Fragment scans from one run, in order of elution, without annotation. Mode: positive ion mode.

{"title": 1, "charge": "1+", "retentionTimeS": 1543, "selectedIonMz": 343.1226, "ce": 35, "msms": {"326.191": 635, "325.178": 1000, "321.953": 395, "295.026": 741, "219.083": 323, "162.803": 646, "150.831": 227}}

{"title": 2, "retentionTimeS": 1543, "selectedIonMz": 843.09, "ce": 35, "msms": {"648.959": 1000, "518.661": 858}}

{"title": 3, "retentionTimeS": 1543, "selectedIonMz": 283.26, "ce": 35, "msms": {"267.152": 95, "265.200": 1000, "247.211": 609, "241.961": 304, "236.829": 88, "164.968": 114, "149.037": 105, "134.877": 88, "108.871": 55, "96.910": 67}}

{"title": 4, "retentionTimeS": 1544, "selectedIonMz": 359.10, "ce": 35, "msms": {"341.209": 108, "282.048": 36, "261.121": 1000}}

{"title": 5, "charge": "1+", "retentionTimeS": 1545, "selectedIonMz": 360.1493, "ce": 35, "msms": {"347.722": 154, "345.373": 141, "343.022": 725, "342.274": 493, "340.102": 329, "339.367": 108, "311.024": 144, "262.192": 1000, "225.208": 70, "180.199": 114}}

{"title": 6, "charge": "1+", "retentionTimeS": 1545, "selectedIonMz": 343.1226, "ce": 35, "msms": {"326.151": 880, "325.210": 907, "280.156": 200, "259.103": 250, "246.933": 554, "227.271": 1000, "156.967": 430}}

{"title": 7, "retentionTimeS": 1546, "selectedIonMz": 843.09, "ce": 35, "msms": {"824.606": 1000, "695.199": 82, "680.607": 633}}

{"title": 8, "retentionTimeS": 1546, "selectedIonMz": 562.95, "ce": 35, "msms": {"544.814": 650, "542.767": 141, "535.847": 267, "523.998": 677, "504.076": 280, "458.478": 292, "440.451": 1000, "414.427": 474, "294.308": 333, "280.742": 289}}

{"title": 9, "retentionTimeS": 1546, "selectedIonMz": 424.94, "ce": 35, "msms": {"412.760": 735, "406.679": 443, "383.195": 223, "379.181": 352, "375.729": 223, "372.265": 570, "338.203": 689, "304.244": 263, "286.167": 1000, "212.918": 227}}

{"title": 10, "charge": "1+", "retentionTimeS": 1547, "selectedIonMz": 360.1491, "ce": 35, "msms": {"353.655": 426, "343.368": 94, "342.729": 878, "329.057": 109, "320.094": 70, "318.967": 75, "313.026": 79, "282.985": 108, "262.284": 1000, "228.177": 99}}

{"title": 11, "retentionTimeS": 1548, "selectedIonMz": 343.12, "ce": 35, "msms": {"326.182": 160, "324.998": 1000, "315.280": 56, "293.112": 51, "290.119": 56, "289.051": 66, "259.092": 48, "199.051": 53, "162.941": 299, "126.887": 72}}

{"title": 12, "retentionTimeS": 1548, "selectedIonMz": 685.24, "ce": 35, "msms": {"224.221": 1000}}

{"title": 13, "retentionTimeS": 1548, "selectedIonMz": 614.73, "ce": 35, "msms": {"597.271": 651, "578.859": 332, "576.951": 428, "554.298": 260, "516.928": 752, "508.762": 267, "469.327": 1000, "390.293": 291}}

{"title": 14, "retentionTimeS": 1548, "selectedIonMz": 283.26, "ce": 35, "msms": {"274.851": 97, "273.942": 70, "265.171": 1000, "247.217": 399, "242.065": 214, "227.241": 68, "199.105": 84, "191.046": 68, "177.030": 88, "94.983": 88}}

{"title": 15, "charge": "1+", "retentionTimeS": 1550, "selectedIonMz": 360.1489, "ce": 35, "msms": {"343.034": 640, "341.871": 169, "338.412": 72, "329.089": 61, "324.919": 61, "313.781": 84, "289.152": 52, "262.217": 1000, "260.314": 32, "167.011": 42}}

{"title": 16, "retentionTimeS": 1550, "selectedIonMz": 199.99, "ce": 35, "msms": {"158.957": 1000}}

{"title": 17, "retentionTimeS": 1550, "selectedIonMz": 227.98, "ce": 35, "msms": {"210.181": 76, "186.921": 1000}}

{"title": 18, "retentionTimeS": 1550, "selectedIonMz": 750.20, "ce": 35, "msms": {"720.952": 1000, "591.213": 154, "261.130": 160}}

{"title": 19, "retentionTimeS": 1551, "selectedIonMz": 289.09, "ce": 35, "msms": {"280.332": 186, "271.070": 1000, "253.186": 165, "246.020": 94, "243.036": 419, "210.889": 151, "193.101": 105, "163.015": 169, "160.906": 97, "127.016": 334}}

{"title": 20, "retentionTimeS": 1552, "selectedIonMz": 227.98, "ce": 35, "msms": {"209.872": 67, "207.171": 34, "205.215": 52, "186.913": 1000}}

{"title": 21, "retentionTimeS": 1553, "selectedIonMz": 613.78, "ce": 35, "msms": {"596.472": 461, "566.905": 796, "423.924": 562, "396.359": 1000}}

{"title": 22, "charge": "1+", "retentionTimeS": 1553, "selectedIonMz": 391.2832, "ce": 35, "msms": {"383.058": 258, "374.316": 302, "346.195": 103, "296.212": 102, "279.980": 455, "278.897": 313, "260.865": 98, "167.927": 190, "149.903": 537, "148.986": 1000}}

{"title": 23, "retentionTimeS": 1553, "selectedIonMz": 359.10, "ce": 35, "msms": {"340.930": 106, "321.051": 38, "301.096": 35, "282.019": 65, "261.205": 1000}}

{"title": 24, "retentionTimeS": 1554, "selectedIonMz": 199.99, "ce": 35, "msms": {"158.900": 1000}}

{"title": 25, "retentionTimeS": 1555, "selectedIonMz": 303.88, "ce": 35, "msms": {"287.194": 39, "285.892": 43, "280.833": 155, "262.849": 1000, "257.085": 63, "218.995": 52}}

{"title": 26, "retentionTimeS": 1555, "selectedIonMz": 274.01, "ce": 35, "msms": {"264.296": 536, "257.852": 378, "257.100": 323, "256.244": 1000, "242.061": 323, "233.087": 576, "231.813": 225, "227.827": 354, "218.156": 327, "212.047": 517}}

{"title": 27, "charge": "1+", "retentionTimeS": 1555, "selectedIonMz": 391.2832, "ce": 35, "msms": {"382.695": 137, "374.164": 65, "279.848": 688, "278.960": 176, "272.333": 93, "261.918": 124, "168.049": 150, "166.964": 128, "149.916": 353, "149.064": 1000}}

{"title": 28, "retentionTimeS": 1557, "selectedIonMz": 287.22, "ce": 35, "msms": {"270.165": 137, "269.237": 254, "263.757": 215, "245.947": 1000, "227.086": 456, "224.861": 203, "205.897": 130, "199.126": 127, "174.927": 263, "161.104": 141}}

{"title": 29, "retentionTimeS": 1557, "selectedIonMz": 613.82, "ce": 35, "msms": {"567.094": 666, "498.837": 1000, "471.944": 627, "453.224": 239, "433.071": 292, "231.954": 922}}

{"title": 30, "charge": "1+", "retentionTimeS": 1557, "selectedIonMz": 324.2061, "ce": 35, "msms": {"288.973": 243, "288.116": 47, "271.030": 36, "269.169": 1000, "268.200": 269, "163.033": 64}}

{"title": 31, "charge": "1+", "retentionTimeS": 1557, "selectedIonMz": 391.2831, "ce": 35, "msms": {"373.944": 92, "347.849": 158, "345.680": 113, "280.141": 761, "278.996": 1000, "261.718": 394, "168.023": 349, "166.917": 248, "150.003": 336, "148.859": 839}}

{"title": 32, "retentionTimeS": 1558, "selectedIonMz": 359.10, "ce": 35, "msms": {"341.152": 125, "281.875": 52, "261.145": 1000}}

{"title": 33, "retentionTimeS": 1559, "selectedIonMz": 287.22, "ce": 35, "msms": {"278.754": 340, "269.953": 939, "268.943": 250, "253.138": 342, "245.902": 1000, "244.024": 506, "228.980": 306, "226.991": 305, "224.851": 372, "199.085": 229}}

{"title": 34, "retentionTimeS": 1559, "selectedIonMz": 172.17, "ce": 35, "msms": {"154.904": 41, "154.026": 58, "150.971": 138, "130.842": 1000}}

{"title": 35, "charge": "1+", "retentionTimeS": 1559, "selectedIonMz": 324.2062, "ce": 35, "msms": {"307.006": 36, "288.946": 216, "271.052": 120, "269.170": 1000, "268.107": 248, "258.810": 47}}

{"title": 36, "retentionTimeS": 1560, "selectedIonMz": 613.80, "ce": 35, "msms": {"605.598": 878, "577.885": 1000, "576.798": 181, "521.049": 378, "515.814": 240, "488.197": 248, "433.046": 269, "355.053": 162, "347.325": 337, "311.267": 337}}

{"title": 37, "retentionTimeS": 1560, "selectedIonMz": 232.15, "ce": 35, "msms": {"191.029": 148, "172.981": 1000}}

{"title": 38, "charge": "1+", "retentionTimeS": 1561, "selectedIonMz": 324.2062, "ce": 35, "msms": {"268.183": 1000, "212.101": 37}}

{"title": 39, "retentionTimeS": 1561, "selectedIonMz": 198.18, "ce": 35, "msms": {"180.157": 1000, "163.019": 395, "156.947": 856, "128.055": 364, "121.059": 396, "107.076": 448, "100.095": 397, "97.071": 573, "94.947": 662, "83.038": 880}}

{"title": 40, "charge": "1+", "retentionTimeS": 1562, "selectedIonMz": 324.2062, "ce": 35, "msms": {"288.843": 191, "271.096": 127, "269.298": 1000, "268.278": 168, "253.085": 48, "222.974": 32, "145.046": 61}}

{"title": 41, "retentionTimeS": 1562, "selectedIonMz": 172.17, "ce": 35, "msms": {"153.995": 90, "152.073": 42, "130.827": 1000, "111.028": 47}}

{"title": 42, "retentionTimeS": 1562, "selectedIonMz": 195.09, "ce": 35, "msms": {"176.969": 63, "151.071": 32, "138.059": 1000, "88.944": 83}}

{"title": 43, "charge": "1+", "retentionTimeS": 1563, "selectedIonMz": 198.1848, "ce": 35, "msms": {"180.037": 273, "163.055": 224, "156.814": 295, "138.856": 147, "128.066": 220, "126.166": 227, "96.923": 1000, "95.054": 129, "86.053": 129, "81.010": 130}}

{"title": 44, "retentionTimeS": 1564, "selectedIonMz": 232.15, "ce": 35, "msms": {"214.164": 40, "190.984": 202, "173.031": 1000, "84.885": 301}}

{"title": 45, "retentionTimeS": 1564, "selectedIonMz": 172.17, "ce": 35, "msms": {"155.093": 126, "153.905": 79, "150.873": 62, "130.908": 1000}}

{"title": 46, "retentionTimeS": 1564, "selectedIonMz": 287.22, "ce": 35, "msms": {"278.190": 191, "270.044": 453, "269.209": 1000, "245.923": 833, "241.300": 236, "225.080": 228, "206.067": 195, "189.024": 164, "183.017": 145, "174.901": 205}}

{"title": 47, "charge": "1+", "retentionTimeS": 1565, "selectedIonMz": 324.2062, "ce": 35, "msms": {"268.250": 1000}}

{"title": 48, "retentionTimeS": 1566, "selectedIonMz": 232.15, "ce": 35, "msms": {"190.916": 139, "172.948": 1000, "84.928": 420}}

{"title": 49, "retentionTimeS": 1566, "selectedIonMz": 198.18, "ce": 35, "msms": {"180.011": 956, "162.998": 764, "156.969": 763, "121.046": 544, "107.025": 646, "99.978": 422, "96.919": 669, "94.954": 484, "83.106": 1000, "68.974": 323}}

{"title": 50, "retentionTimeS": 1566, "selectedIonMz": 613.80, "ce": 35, "msms": {"450.975": 423, "417.221": 1000}}

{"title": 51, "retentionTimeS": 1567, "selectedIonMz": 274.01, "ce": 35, "msms": {"266.764": 183, "256.116": 1000, "255.106": 228, "253.896": 106, "246.923": 89, "246.154": 113, "235.763": 213, "232.908": 733, "210.120": 185, "162.898": 185}}

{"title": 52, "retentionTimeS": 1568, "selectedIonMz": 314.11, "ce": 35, "msms": {"296.081": 45, "167.998": 1000}}

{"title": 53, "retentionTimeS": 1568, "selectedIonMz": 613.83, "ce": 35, "msms": {"568.965": 637, "541.422": 348, "450.565": 1000, "435.169": 285}}

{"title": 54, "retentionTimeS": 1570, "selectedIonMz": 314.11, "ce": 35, "msms": {"296.152": 42, "167.946": 1000}}

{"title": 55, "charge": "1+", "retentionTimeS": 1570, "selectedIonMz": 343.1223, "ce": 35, "msms": {"325.974": 429, "324.949": 1000, "314.683": 292, "307.765": 213, "300.970": 48, "296.998": 496, "259.200": 69, "234.754": 93, "217.202": 105, "211.031": 44}}

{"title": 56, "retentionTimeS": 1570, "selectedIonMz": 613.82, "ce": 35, "msms": {"596.195": 940, "595.415": 1000, "356.134": 505, "280.650": 962}}

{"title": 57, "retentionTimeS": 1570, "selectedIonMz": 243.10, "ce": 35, "msms": {"225.126": 1000, "215.106": 101, "206.922": 78, "201.883": 744, "197.024": 315, "179.099": 36, "153.019": 38, "127.003": 782, "117.026": 84, "99.111": 37}}

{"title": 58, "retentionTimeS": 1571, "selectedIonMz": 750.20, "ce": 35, "msms": {"304.170": 1000}}

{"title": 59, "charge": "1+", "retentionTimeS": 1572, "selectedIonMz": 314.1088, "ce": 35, "msms": {"168.031": 1000}}

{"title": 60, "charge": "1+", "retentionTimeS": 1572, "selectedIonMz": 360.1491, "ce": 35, "msms": {"350.871": 411, "343.129": 917, "342.330": 469, "329.116": 212, "324.848": 574, "322.293": 101, "289.131": 96, "262.099": 1000, "260.255": 82, "162.991": 117}}

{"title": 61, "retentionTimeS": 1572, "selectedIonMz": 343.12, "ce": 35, "msms": {"325.873": 442, "324.925": 1000, "312.331": 66, "296.952": 261, "289.955": 171, "217.251": 106, "216.265": 218, "198.919": 144, "163.202": 54, "153.003": 55}}

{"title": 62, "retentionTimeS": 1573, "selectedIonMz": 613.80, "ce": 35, "msms": {"485.306": 735, "467.014": 1000, "286.044": 643}}

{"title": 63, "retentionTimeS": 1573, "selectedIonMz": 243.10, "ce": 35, "msms": {"225.823": 52, "224.937": 1000, "219.979": 137, "201.771": 429, "198.167": 150, "197.205": 52, "134.939": 48, "127.048": 660, "116.981": 196, "81.117": 75}}

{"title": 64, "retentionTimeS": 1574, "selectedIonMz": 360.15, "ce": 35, "msms": {"342.844": 1000, "332.147": 77, "318.963": 49, "297.194": 35, "283.074": 122, "282.339": 158, "262.246": 212, "256.235": 51}}

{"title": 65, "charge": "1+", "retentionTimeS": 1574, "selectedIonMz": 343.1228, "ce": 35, "msms": {"326.007": 332, "325.018": 1000, "277.202": 177, "224.964": 580, "174.787": 562, "162.950": 331}}

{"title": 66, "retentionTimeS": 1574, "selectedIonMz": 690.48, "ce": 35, "msms": {"657.931": 853, "614.270": 460, "544.518": 289, "509.776": 1000}}

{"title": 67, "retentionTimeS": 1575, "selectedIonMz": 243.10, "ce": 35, "msms": {"225.079": 875, "213.001": 53, "207.124": 195, "206.172": 181, "201.929": 441, "184.979": 183, "182.086": 628, "127.050": 1000, "81.027": 198}}

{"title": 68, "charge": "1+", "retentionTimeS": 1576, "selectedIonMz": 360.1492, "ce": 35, "msms": {"346.368": 54, "343.029": 490, "342.162": 721, "331.022": 115, "324.900": 438, "320.891": 298, "318.986": 131, "313.988": 233, "262.056": 1000, "162.926": 71}}

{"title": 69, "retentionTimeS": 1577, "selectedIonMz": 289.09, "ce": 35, "msms": {"280.040": 123, "271.096": 1000, "265.002": 70, "252.896": 293, "229.072": 84, "225.077": 101, "186.109": 63, "169.051": 67, "144.945": 102, "127.002": 706}}

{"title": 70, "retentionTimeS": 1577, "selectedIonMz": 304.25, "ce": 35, "msms": {"286.738": 1000, "268.237": 249, "263.885": 54, "262.814": 344, "255.798": 117, "244.934": 59, "228.079": 63, "219.034": 58, "214.847": 65, "105.123": 43}}

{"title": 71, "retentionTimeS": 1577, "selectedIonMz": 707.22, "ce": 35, "msms": {"671.086": 316, "661.226": 137, "655.868": 150, "619.060": 256, "590.972": 130, "538.661": 218, "513.530": 120, "450.985": 277, "365.380": 1000, "364.753": 198}}

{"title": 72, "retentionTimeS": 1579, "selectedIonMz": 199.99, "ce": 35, "msms": {"158.866": 1000}}

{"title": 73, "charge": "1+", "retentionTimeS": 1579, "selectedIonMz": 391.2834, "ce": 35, "msms": {"349.378": 155, "333.231": 97, "332.094": 277, "317.718": 146, "279.960": 880, "279.061": 407, "254.934": 183, "166.883": 463, "150.002": 447, "148.852": 1000}}

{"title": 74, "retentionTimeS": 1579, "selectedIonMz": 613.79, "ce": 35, "msms": {"575.052": 1000, "568.755": 820, "511.267": 572, "486.853": 496, "250.910": 204}}

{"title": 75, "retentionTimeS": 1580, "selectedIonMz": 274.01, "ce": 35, "msms": {"265.176": 899, "257.029": 556, "256.019": 1000, "233.083": 302, "224.916": 326, "214.979": 581, "205.120": 468, "194.061": 427, "132.896": 342, "120.881": 269}}

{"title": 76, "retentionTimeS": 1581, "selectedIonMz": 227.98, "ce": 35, "msms": {"211.195": 48, "210.050": 86, "186.959": 1000}}

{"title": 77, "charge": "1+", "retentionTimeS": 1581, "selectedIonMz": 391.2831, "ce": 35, "msms": {"383.305": 179, "373.746": 171, "279.868": 165, "279.042": 154, "277.036": 68, "258.724": 128, "227.219": 190, "168.035": 286, "149.907": 252, "149.003": 1000}}

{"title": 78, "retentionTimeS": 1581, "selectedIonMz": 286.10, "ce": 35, "msms": {"153.952": 1000}}

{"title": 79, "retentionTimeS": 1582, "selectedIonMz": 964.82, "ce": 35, "msms": {"905.976": 1000}}

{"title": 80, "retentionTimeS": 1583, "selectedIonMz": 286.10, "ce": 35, "msms": {"269.120": 107, "268.165": 81, "239.098": 67, "224.963": 70, "153.928": 1000, "112.005": 50}}

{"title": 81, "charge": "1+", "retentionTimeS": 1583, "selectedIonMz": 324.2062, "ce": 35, "msms": {"307.274": 103, "288.826": 273, "271.227": 100, "269.210": 1000, "268.093": 258, "217.122": 34, "212.199": 44, "181.080": 31}}

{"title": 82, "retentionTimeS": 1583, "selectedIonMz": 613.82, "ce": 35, "msms": {"598.812": 270, "596.377": 595, "585.696": 390, "577.127": 1000, "514.789": 76, "495.173": 85, "451.997": 474, "409.354": 219, "357.300": 512}}

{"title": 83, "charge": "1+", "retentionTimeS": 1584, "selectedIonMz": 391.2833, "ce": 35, "msms": {"383.441": 153, "375.346": 187, "373.971": 266, "364.119": 161, "351.059": 133, "280.044": 255, "278.921": 167, "167.970": 384, "149.961": 382, "149.023": 1000}}

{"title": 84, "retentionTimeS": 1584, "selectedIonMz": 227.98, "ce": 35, "msms": {"210.059": 161, "209.070": 118, "207.165": 31, "186.851": 1000, "181.956": 41}}

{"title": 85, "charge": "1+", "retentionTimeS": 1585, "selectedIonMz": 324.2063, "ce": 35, "msms": {"288.861": 165, "269.171": 1000, "268.169": 208}}

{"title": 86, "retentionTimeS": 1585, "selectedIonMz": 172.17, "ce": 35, "msms": {"153.988": 565, "130.894": 1000, "123.891": 94, "112.997": 43, "89.903": 40}}

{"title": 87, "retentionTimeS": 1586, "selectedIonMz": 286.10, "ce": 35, "msms": {"189.161": 36, "153.947": 1000}}

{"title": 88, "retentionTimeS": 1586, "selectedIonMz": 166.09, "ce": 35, "msms": {"148.930": 87, "120.022": 1000}}

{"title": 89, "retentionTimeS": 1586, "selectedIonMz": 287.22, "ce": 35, "msms": {"270.229": 272, "253.040": 316, "245.837": 204, "243.923": 276, "228.779": 476, "227.171": 209, "224.855": 472, "197.217": 161, "155.116": 1000, "154.090": 370}}

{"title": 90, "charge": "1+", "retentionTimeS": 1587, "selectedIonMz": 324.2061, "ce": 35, "msms": {"268.221": 1000, "212.126": 31}}

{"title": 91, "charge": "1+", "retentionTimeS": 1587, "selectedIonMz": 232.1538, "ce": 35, "msms": {"190.936": 47, "172.969": 1000, "84.870": 357}}

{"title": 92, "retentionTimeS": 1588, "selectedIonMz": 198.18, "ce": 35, "msms": {"179.954": 1000, "162.925": 631, "128.050": 360, "125.051": 372, "120.977": 639, "114.038": 437, "100.137": 310, "97.033": 992, "86.030": 313, "69.011": 323}}

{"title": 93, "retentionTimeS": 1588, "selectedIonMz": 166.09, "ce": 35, "msms": {"148.971": 81, "120.026": 1000}}

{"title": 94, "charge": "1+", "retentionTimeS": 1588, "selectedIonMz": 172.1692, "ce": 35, "msms": {"154.839": 59, "154.174": 91, "136.051": 110, "130.830": 1000, "129.953": 140, "128.039": 40, "111.993": 57}}

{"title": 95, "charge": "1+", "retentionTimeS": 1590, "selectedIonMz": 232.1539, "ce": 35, "msms": {"191.006": 63, "173.063": 1000, "84.928": 312}}

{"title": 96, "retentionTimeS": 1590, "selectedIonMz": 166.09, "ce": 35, "msms": {"148.871": 67, "119.928": 1000}}

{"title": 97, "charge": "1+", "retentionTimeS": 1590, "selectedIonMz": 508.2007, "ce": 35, "msms": {"499.109": 478, "491.163": 183, "446.282": 288, "407.205": 158, "395.951": 287, "342.954": 290, "333.837": 288, "324.664": 317, "180.887": 133, "166.093": 1000}}

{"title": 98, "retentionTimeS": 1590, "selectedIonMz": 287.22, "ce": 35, "msms": {"269.994": 1000, "269.165": 519, "253.100": 348, "251.056": 421, "245.730": 499, "244.003": 361, "228.915": 747, "227.070": 534, "155.168": 672, "125.081": 391}}

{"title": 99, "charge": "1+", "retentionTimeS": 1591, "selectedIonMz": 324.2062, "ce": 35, "msms": {"268.156": 1000}}

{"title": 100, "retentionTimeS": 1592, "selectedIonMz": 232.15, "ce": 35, "msms": {"190.945": 81, "173.016": 1000}}

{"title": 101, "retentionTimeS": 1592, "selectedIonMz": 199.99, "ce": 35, "msms": {"158.951": 1000}}

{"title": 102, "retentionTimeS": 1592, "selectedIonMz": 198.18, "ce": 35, "msms": {"180.137": 556, "162.876": 436, "156.833": 1000, "128.135": 225, "121.074": 458, "107.023": 394, "97.048": 538, "92.998": 313, "82.967": 569, "81.032": 246}}

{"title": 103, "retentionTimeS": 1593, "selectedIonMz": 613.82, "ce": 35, "msms": {"596.194": 561, "562.070": 878, "518.520": 281, "516.043": 601, "335.971": 1000, "332.051": 504}}

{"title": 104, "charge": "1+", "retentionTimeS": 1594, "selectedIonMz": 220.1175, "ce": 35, "msms": {"202.130": 1000, "184.002": 252, "174.008": 32, "89.993": 183}}

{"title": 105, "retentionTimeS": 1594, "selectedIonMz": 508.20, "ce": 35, "msms": {"489.843": 224, "485.389": 835, "448.546": 563, "378.275": 431, "358.014": 344, "342.895": 704, "324.930": 207, "314.358": 323, "166.112": 1000, "162.835": 910}}

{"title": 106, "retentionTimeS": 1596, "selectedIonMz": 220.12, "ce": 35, "msms": {"202.040": 1000, "184.099": 260, "174.061": 33, "115.979": 35, "89.949": 193}}

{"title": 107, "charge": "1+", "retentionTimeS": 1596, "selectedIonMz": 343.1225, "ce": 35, "msms": {"334.861": 101, "324.970": 1000, "315.218": 83, "313.106": 68, "307.363": 69, "271.919": 101, "215.057": 144, "177.983": 102, "171.143": 68, "162.971": 170}}

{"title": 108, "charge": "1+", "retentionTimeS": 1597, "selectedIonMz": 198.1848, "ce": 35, "msms": {"181.083": 392, "179.926": 587, "162.915": 504, "157.003": 570, "120.927": 271, "106.976": 666, "97.003": 1000, "94.966": 433, "93.064": 392, "83.000": 835}}

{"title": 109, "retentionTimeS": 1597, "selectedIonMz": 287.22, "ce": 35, "msms": {"270.010": 430, "269.134": 1000, "266.077": 284, "255.220": 269, "244.896": 232, "243.993": 719, "227.031": 502, "215.172": 437, "199.154": 272, "143.108": 376}}

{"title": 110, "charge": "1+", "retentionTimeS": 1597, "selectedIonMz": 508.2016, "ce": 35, "msms": {"491.591": 92, "489.797": 62, "459.915": 91, "396.123": 126, "343.370": 83, "342.660": 379, "334.008": 64, "324.901": 1000, "289.046": 105, "166.157": 667}}

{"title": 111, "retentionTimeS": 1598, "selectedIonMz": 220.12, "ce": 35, "msms": {"202.048": 1000, "184.099": 250, "89.956": 153}}

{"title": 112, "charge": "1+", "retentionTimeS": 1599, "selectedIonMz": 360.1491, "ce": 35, "msms": {"342.835": 1000, "342.015": 670, "325.152": 379, "318.985": 400, "302.062": 71, "288.998": 82, "260.103": 206, "256.005": 170, "247.025": 118, "184.088": 345}}

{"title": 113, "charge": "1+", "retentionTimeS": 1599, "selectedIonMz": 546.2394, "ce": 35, "msms": {"534.314": 271, "533.550": 169, "528.278": 989, "526.650": 74, "510.235": 377, "482.368": 72, "464.511": 165, "383.792": 87, "343.974": 360, "203.152": 1000}}

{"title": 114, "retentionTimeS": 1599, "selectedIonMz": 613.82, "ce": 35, "msms": {"595.121": 1000, "579.888": 76, "575.558": 598, "564.380": 374, "555.272": 328, "554.049": 76, "493.934": 237}}

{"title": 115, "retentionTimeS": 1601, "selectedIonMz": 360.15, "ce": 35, "msms": {"350.745": 264, "342.929": 1000, "325.065": 254, "319.354": 261, "312.005": 462, "282.092": 250, "262.314": 220, "243.139": 272, "230.071": 224}}

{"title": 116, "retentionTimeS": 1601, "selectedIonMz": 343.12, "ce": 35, "msms": {"334.809": 223, "328.865": 200, "326.115": 107, "325.000": 1000, "307.293": 99, "302.232": 94, "297.043": 97, "288.934": 113, "271.310": 199, "262.789": 132}}

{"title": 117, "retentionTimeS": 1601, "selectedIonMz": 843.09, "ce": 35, "msms": {"825.283": 1000, "807.014": 635, "806.274": 320, "745.029": 378, "660.955": 448, "611.991": 207, "298.323": 171}}

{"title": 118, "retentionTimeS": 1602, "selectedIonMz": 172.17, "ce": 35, "msms": {"162.858": 81, "159.824": 41, "154.996": 199, "153.999": 487, "136.086": 35, "130.835": 1000}}

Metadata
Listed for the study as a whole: food metagenome, blank sample
Instrument: LTQ-FT (Thermo Fisher Scientific)
Run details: food: Liquid milk; organism: food metagenome
Title: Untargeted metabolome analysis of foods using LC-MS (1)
